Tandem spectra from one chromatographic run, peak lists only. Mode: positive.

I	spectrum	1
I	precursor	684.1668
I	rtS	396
# mass|intensity (%)
87.040|18
101.092|31
108.082|45
115.073|21
115.106|24
117.088|100
118.091|16
137.105|28
157.118|28
166.129|36
173.151|16
175.131|83
233.174|63
291.219|27
307.260|15
337.106|19
349.253|18
366.148|15

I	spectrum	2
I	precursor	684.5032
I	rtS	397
# mass|intensity (%)
87.039|20
99.076|21
101.094|23
108.082|60
115.072|38
117.088|95
118.094|11
137.102|24
157.119|18
166.125|41
173.150|12
175.132|100
195.147|12
215.163|12
233.174|42
291.216|20
366.142|16
541.397|15

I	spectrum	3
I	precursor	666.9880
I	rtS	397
# mass|intensity (%)
99.078|31
108.079|35
115.109|56
117.088|100
173.154|62
175.128|50
195.147|30
214.154|31
231.196|31
233.174|41
272.194|31
365.132|29
551.328|36
659.478|29
663.454|33
664.480|32
665.476|28
666.990|91

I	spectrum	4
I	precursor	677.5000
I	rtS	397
# mass|intensity (%)
108.081|3
115.071|6
115.109|8
117.086|11
137.102|3
173.152|7
175.134|7
203.162|4
233.175|3
244.163|3
291.216|5
337.104|62
338.113|10
349.259|5
365.137|100
366.138|22
675.437|4
675.547|3

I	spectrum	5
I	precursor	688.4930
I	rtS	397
# mass|intensity (%)
81.028|26
87.040|26
101.092|21
108.083|78
115.071|37
117.089|84
137.103|44
166.126|37
173.152|27
175.132|100
186.125|37
195.144|24
204.155|23
233.172|41
244.163|21
272.197|32
429.281|22
679.461|31

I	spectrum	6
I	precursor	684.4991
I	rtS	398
# mass|intensity (%)
79.058|12
87.040|27
99.076|30
101.093|20
108.083|45
115.072|43
115.109|19
117.088|83
137.104|29
157.120|30
166.127|16
173.153|12
175.131|100
204.155|20
233.173|73
291.216|19
307.263|14
349.258|12

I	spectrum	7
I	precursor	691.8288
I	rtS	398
# mass|intensity (%)
87.041|26
108.082|56
115.074|35
115.108|47
117.088|84
137.105|40
166.125|30
173.151|28
175.132|100
186.124|24
215.152|38
233.173|46
243.173|35
244.167|36
273.195|24
291.215|22
505.335|24
563.378|23

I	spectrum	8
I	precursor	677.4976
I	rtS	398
# mass|intensity (%)
101.090|2
108.081|3
115.072|3
115.108|10
117.088|5
137.104|3
173.150|8
175.133|9
233.177|6
273.185|2
291.223|2
337.104|42
338.104|5
351.226|2
365.136|100
366.140|10
367.275|2
675.436|4

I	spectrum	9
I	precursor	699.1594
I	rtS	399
# mass|intensity (%)
87.041|40
99.076|34
117.088|100
157.119|29
175.131|79
186.124|48
215.146|75
228.814|29
233.174|49
244.169|31
247.830|42
267.170|45
273.175|27
380.236|28
447.292|28
467.311|78
467.809|31
496.334|33

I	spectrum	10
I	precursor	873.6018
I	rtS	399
# mass|intensity (%)
117.088|6
118.093|5
157.122|10
175.128|9
195.151|4
233.175|10
273.188|5
563.372|7
795.540|5
836.034|6
844.464|5
869.661|7
870.623|5
870.692|7
871.108|8
871.608|11
872.092|6
873.603|100

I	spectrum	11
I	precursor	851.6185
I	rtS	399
# mass|intensity (%)
99.078|24
101.093|16
108.084|17
115.071|18
117.089|78
137.105|29
157.120|42
173.119|17
175.132|73
204.154|34
233.174|100
262.195|40
291.218|40
291.727|16
320.241|24
349.255|18
407.300|17
425.313|19

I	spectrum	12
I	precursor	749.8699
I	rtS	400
# mass|intensity (%)
99.079|23
108.082|55
115.070|20
117.089|100
137.104|65
166.124|38
175.131|84
195.149|44
233.175|55
244.166|35
254.181|18
273.182|21
389.249|19
447.293|23
563.370|20
669.463|23
737.495|18
738.508|18

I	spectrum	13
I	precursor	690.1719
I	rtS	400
# mass|intensity (%)
81.025|24
99.076|38
101.092|32
108.082|68
115.072|38
117.088|100
137.105|81
157.121|25
166.125|32
175.132|82
186.121|21
195.149|19
195.804|31
215.151|48
233.173|46
244.164|22
302.202|21
447.289|26

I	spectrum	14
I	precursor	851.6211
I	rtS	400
# mass|intensity (%)
87.039|19
99.078|31
101.095|21
108.083|30
115.072|60
117.088|68
137.105|39
157.119|35
166.127|38
175.130|80
204.152|29
215.162|19
233.175|100
262.196|72
291.218|57
320.243|22
349.257|31
483.346|21

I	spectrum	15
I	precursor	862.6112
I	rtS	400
# mass|intensity (%)
117.089|55
157.103|40
175.131|80
186.123|75
215.144|99
233.174|62
244.166|36
273.187|100
331.225|49
447.295|37
505.339|45
621.417|46
737.507|51
795.544|41
853.590|41
858.573|49
859.077|62
859.575|39

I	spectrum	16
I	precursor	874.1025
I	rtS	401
# mass|intensity (%)
115.072|5
117.089|4
121.111|2
233.171|2
273.189|3
331.228|3
389.275|3
508.405|2
557.413|2
564.376|2
621.415|2
822.222|3
871.116|15
871.615|4
872.068|3
872.120|7
872.595|18
874.102|100

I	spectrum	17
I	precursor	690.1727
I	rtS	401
# mass|intensity (%)
87.040|42
99.076|27
101.092|41
108.084|77
117.088|100
137.105|70
157.122|32
166.126|63
175.134|74
195.148|41
204.152|38
215.149|34
233.173|75
447.293|37
505.337|37
563.381|27
621.423|25
680.464|31

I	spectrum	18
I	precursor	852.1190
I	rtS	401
# mass|intensity (%)
108.083|38
115.073|39
117.088|78
137.104|48
157.121|44
159.136|21
166.126|40
175.132|100
195.145|22
204.155|42
224.167|20
231.159|19
233.176|98
262.196|53
291.218|55
291.720|17
349.262|19
483.355|22

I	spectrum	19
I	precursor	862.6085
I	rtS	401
# mass|intensity (%)
115.073|45
117.088|72
157.103|37
157.121|46
175.134|47
186.123|76
215.143|77
233.175|44
244.168|100
273.186|96
302.208|67
331.231|76
505.335|43
621.419|45
679.461|62
795.544|41
858.590|39
859.076|36

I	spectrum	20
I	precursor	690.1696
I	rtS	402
# mass|intensity (%)
87.040|23
99.077|28
108.083|75
115.073|23
117.088|100
137.104|46
157.122|31
166.127|35
175.133|76
186.123|29
195.149|19
204.154|21
215.148|18
233.176|53
253.191|18
291.218|22
447.291|22
505.339|21

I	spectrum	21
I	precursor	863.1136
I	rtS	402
# mass|intensity (%)
99.077|37
101.092|41
117.089|51
175.132|63
186.123|73
215.144|100
233.175|40
244.167|67
273.186|84
302.208|62
331.226|36
360.248|40
389.256|42
447.294|49
563.378|45
621.418|47
679.465|34
737.501|51

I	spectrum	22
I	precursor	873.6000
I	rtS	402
# mass|intensity (%)
117.087|5
175.131|3
215.142|2
273.188|2
349.262|2
389.257|3
390.255|2
447.296|4
465.347|2
505.336|4
563.370|3
621.420|5
737.502|5
738.504|2
869.649|2
871.132|7
871.619|11
873.599|100

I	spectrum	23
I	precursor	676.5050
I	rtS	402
# mass|intensity (%)
99.074|2
115.074|2
115.108|10
117.087|25
173.153|10
175.131|14
204.139|2
233.178|7
234.177|4
337.053|2
337.106|52
338.107|7
339.108|3
365.136|100
366.135|15
367.141|2
674.461|2

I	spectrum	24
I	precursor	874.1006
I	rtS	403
# mass|intensity (%)
87.039|1
99.077|2
117.088|2
157.102|2
175.131|3
186.121|1
215.139|1
244.168|3
273.192|2
506.352|2
621.421|2
853.592|2
863.112|2
870.618|2
871.125|12
871.623|11
872.131|6
874.102|100

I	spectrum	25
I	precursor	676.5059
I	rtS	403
# mass|intensity (%)
99.076|2
101.092|2
115.072|3
115.109|18
117.089|14
173.151|12
175.131|18
231.189|3
233.175|4
330.336|2
337.105|35
338.111|4
349.258|4
365.072|2
365.137|100
366.139|19
407.293|2

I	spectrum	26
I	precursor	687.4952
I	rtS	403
# mass|intensity (%)
87.040|18
99.077|29
101.093|22
108.083|59
115.071|31
115.108|16
117.087|100
137.105|43
157.121|29
166.127|37
173.150|18
175.132|85
195.148|18
204.154|12
214.154|13
233.175|47
243.179|10
291.217|18

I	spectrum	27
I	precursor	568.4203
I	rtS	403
# mass|intensity (%)
87.039|28
99.078|30
108.083|67
115.071|26
117.088|78
137.105|28
157.118|23
175.132|100
233.173|51
367.267|14
411.362|40
412.365|15
425.309|15
485.374|12
541.389|10
565.486|14
565.567|17
566.491|11

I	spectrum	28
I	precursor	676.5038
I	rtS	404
# mass|intensity (%)
87.041|4
101.090|6
115.075|5
115.108|39
117.088|47
118.091|6
137.105|4
173.151|27
175.132|25
176.135|5
204.156|5
233.175|19
291.215|4
337.105|45
338.116|4
349.262|5
365.135|100
366.140|11

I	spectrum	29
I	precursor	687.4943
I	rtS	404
# mass|intensity (%)
87.039|17
99.076|26
101.093|13
108.083|68
115.072|32
115.109|18
117.088|100
118.090|12
137.104|48
166.125|29
173.153|18
175.131|73
185.134|18
195.149|18
233.174|64
234.180|13
243.175|15
291.218|24

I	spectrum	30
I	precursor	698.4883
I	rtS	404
# mass|intensity (%)
101.093|6
117.088|6
157.123|8
175.130|8
186.124|10
247.830|10
248.164|6
267.178|9
305.872|6
306.208|6
380.245|7
409.268|6
438.288|10
467.304|8
679.455|7
696.008|8
696.510|9
698.487|100

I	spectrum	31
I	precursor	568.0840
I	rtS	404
# mass|intensity (%)
87.039|24
99.076|42
101.089|19
108.082|100
115.073|39
117.087|94
118.093|18
137.104|63
166.126|32
175.132|90
195.149|21
233.175|48
291.216|19
310.307|16
411.364|75
412.361|17
565.484|27
565.575|20

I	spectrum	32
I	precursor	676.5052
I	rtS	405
# mass|intensity (%)
101.092|7
115.075|5
115.108|53
117.088|78
118.092|7
173.153|41
174.151|8
175.131|61
231.195|11
232.188|7
233.173|28
291.213|7
337.105|34
338.109|7
349.259|5
365.135|100
366.140|18
407.295|6

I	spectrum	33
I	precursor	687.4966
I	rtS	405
# mass|intensity (%)
87.040|15
99.077|24
101.092|20
108.083|66
115.073|28
115.108|21
117.088|100
118.092|15
137.104|51
157.119|16
166.126|37
173.154|22
175.132|94
185.134|16
214.153|20
233.174|64
243.175|15
291.219|17

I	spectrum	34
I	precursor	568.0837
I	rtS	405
# mass|intensity (%)
87.040|29
99.077|23
101.092|20
108.082|100
115.072|22
117.087|87
137.105|44
166.124|22
175.131|97
195.150|12
233.176|28
282.279|14
291.214|25
299.304|11
411.362|36
425.307|13
485.381|17
565.556|12

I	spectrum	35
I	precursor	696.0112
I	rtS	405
# mass|intensity (%)
99.077|75
115.073|42
117.088|85
173.149|39
186.129|47
215.145|51
233.180|43
244.168|54
273.186|41
380.749|40
389.255|52
409.264|72
409.768|46
447.294|46
496.322|55
525.345|39
621.416|49
696.005|100

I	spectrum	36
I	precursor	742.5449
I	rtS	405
# mass|intensity (%)
99.079|14
101.093|25
108.084|20
115.072|26
117.088|100
137.105|29
166.127|13
175.131|60
176.133|9
195.149|17
204.151|13
224.170|13
233.174|72
234.180|12
291.217|22
349.261|10
739.615|23
740.607|10

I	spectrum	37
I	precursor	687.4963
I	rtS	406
# mass|intensity (%)
81.026|17
87.040|21
99.077|27
101.092|19
108.082|39
115.072|22
115.109|33
117.088|100
137.104|39
157.121|19
166.127|32
173.152|33
175.132|88
185.133|22
214.154|27
233.174|58
243.176|21
291.215|16

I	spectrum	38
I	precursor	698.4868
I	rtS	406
# mass|intensity (%)
117.089|4
186.123|6
206.142|4
233.173|3
243.175|3
247.829|4
267.179|3
409.772|4
438.287|5
438.785|3
467.310|7
467.806|3
496.324|4
583.384|3
621.425|3
696.007|4
696.512|4
698.487|100

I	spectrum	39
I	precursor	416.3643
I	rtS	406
# mass|intensity (%)
100.998|2
148.084|2
150.068|8
151.074|46
152.077|7
153.088|3
164.080|4
172.121|2
177.086|3
178.086|3
191.108|18
192.115|2
201.139|2
205.127|7
219.135|3
267.040|3
276.809|3
416.365|100

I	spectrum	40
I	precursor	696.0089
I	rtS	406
# mass|intensity (%)
115.110|46
117.086|100
173.154|53
175.133|92
186.124|54
215.144|43
247.827|76
267.178|60
273.186|55
351.222|56
389.254|44
409.266|64
429.280|51
438.292|63
447.292|57
467.309|42
525.354|72
696.006|68

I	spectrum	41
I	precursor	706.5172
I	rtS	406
# mass|intensity (%)
101.092|11
108.081|20
115.072|14
115.108|12
117.089|48
137.103|13
166.125|13
173.152|13
175.131|60
186.121|17
195.148|10
233.173|37
290.150|13
291.215|18
365.137|100
366.136|12
389.258|11
465.343|11

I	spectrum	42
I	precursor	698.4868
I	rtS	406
# mass|intensity (%)
99.077|3
115.110|3
117.086|3
173.153|4
186.125|4
214.155|4
243.174|3
247.830|5
267.178|4
272.198|3
380.249|3
438.293|4
447.292|3
467.311|3
467.812|4
696.013|9
696.506|5
698.486|100

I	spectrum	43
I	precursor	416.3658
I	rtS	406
# mass|intensity (%)
123.034|2
150.067|9
151.073|26
152.081|4
153.080|2
158.071|2
177.093|8
191.107|20
192.109|3
202.121|4
205.122|8
206.126|3
234.197|2
287.093|2
372.344|2
378.250|2
414.322|3
416.366|100

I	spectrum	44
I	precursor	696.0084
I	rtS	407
# mass|intensity (%)
81.026|40
101.092|46
108.082|40
117.088|46
166.126|36
173.153|45
186.126|54
233.176|50
267.178|49
389.255|58
409.265|42
438.290|84
438.794|32
447.296|45
467.306|35
496.827|31
505.338|38
696.008|100

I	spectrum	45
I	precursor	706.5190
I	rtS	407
# mass|intensity (%)
108.081|21
115.110|16
117.089|64
137.104|12
157.121|11
166.126|19
173.151|15
175.132|37
186.126|16
203.092|10
233.176|32
262.199|12
291.213|16
365.134|100
366.138|13
621.424|13
704.463|13
704.966|12

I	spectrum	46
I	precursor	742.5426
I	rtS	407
# mass|intensity (%)
87.040|16
99.078|14
101.097|13
108.082|37
115.075|15
117.087|100
137.103|29
157.121|15
166.127|25
175.133|79
195.146|12
233.173|38
262.195|13
291.217|17
349.259|10
367.268|12
407.302|13
739.607|11

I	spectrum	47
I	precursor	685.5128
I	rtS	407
# mass|intensity (%)
87.040|13
99.077|20
108.082|37
115.072|21
115.108|31
117.088|100
137.105|44
157.120|18
166.127|27
173.153|43
175.131|80
185.133|22
214.155|41
233.175|48
243.177|15
272.200|14
291.216|25
349.260|14

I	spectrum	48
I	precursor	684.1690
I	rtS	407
# mass|intensity (%)
81.027|12
87.040|14
99.076|22
101.092|11
108.083|36
115.073|29
115.108|23
117.088|100
137.105|26
157.122|15
166.127|18
173.152|34
175.131|59
214.158|18
233.175|46
243.176|13
291.217|18
349.259|13

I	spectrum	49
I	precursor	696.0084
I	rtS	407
# mass|intensity (%)
81.026|45
108.081|65
115.072|56
117.088|93
118.092|56
173.152|91
175.132|100
186.122|49
214.158|52
233.173|74
389.247|47
409.263|52
438.291|99
447.295|63
563.384|47
621.414|55
679.467|48
696.007|97

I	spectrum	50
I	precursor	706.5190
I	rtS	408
# mass|intensity (%)
99.075|13
108.084|30
115.072|14
115.109|19
117.088|63
159.137|10
166.127|15
173.154|14
175.132|66
227.200|10
233.172|31
267.176|10
283.262|13
291.213|12
365.136|100
366.138|20
407.303|14
679.466|10

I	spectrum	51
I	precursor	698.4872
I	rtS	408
# mass|intensity (%)
99.077|3
117.089|5
137.106|4
214.155|3
233.173|4
243.177|3
247.828|4
267.176|5
380.248|4
409.270|4
438.290|6
467.313|4
496.331|3
505.338|3
563.378|3
696.009|12
696.511|6
698.486|100

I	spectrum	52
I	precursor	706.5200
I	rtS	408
# mass|intensity (%)
87.040|14
99.075|10
101.089|10
115.108|25
117.088|45
118.089|11
137.104|14
157.120|10
173.152|15
175.133|32
186.123|11
227.202|11
232.114|11
233.174|36
291.214|13
365.137|100
366.137|12
367.144|11

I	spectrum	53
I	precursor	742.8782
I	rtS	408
# mass|intensity (%)
87.039|18
99.077|37
101.094|15
108.083|33
115.072|21
117.087|100
137.105|41
157.119|19
159.136|14
166.126|30
175.130|86
195.146|15
204.153|12
233.174|63
234.177|19
291.217|30
541.396|12
739.603|13

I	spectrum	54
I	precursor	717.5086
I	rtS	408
# mass|intensity (%)
81.026|22
108.080|17
115.072|19
115.113|43
117.090|28
157.104|19
173.152|74
175.134|19
185.133|24
186.122|18
214.151|24
231.189|18
269.717|20
272.201|23
505.331|31
713.553|44
714.555|100
715.554|20

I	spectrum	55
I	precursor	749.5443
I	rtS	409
# mass|intensity (%)
87.039|28
99.077|31
101.092|28
108.082|41
117.087|83
137.105|100
166.125|60
175.132|94
176.133|29
195.145|27
215.150|28
227.202|25
233.172|76
244.170|23
291.215|27
331.227|25
563.388|31
621.424|26

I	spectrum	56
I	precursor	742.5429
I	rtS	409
# mass|intensity (%)
87.041|15
99.077|20
101.094|13
108.083|30
115.072|26
117.088|100
137.105|23
157.122|23
166.127|32
173.114|7
175.131|82
176.136|7
195.151|12
233.172|28
262.195|7
291.216|20
349.253|9
407.299|10

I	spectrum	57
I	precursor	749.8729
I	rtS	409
# mass|intensity (%)
99.077|41
108.083|58
115.071|37
117.088|100
137.103|66
166.126|49
175.131|79
186.123|38
195.147|50
215.145|49
227.202|22
233.171|36
273.184|20
283.258|24
291.220|38
349.256|20
505.333|27
737.501|25

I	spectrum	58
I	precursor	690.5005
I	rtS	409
# mass|intensity (%)
81.027|54
87.040|22
99.078|22
108.083|45
115.108|36
117.088|100
137.105|45
166.126|56
173.152|60
175.132|73
185.133|35
186.124|24
195.805|31
214.154|71
215.148|36
231.194|23
233.175|45
243.178|32

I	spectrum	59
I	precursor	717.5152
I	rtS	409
# mass|intensity (%)
115.111|38
117.087|61
173.150|65
175.136|32
186.120|22
214.155|21
228.819|25
244.165|18
267.176|23
301.210|21
330.239|32
409.319|26
429.288|23
487.317|19
663.444|25
713.558|69
714.557|100
715.552|40

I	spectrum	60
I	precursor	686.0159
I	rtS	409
# mass|intensity (%)
87.039|12
99.076|20
101.092|13
108.083|30
115.072|30
115.108|14
117.088|100
137.104|23
157.121|19
166.127|23
173.152|28
175.133|59
185.133|13
195.145|16
204.154|14
214.155|20
233.175|48
243.176|13

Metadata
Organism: Homo sapiens
Acquired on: maXis
Study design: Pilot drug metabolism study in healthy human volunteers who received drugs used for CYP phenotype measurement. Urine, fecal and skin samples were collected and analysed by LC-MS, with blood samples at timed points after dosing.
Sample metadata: clinical group: healthy; material: skin
Title: DrugMetabolism
MassIVE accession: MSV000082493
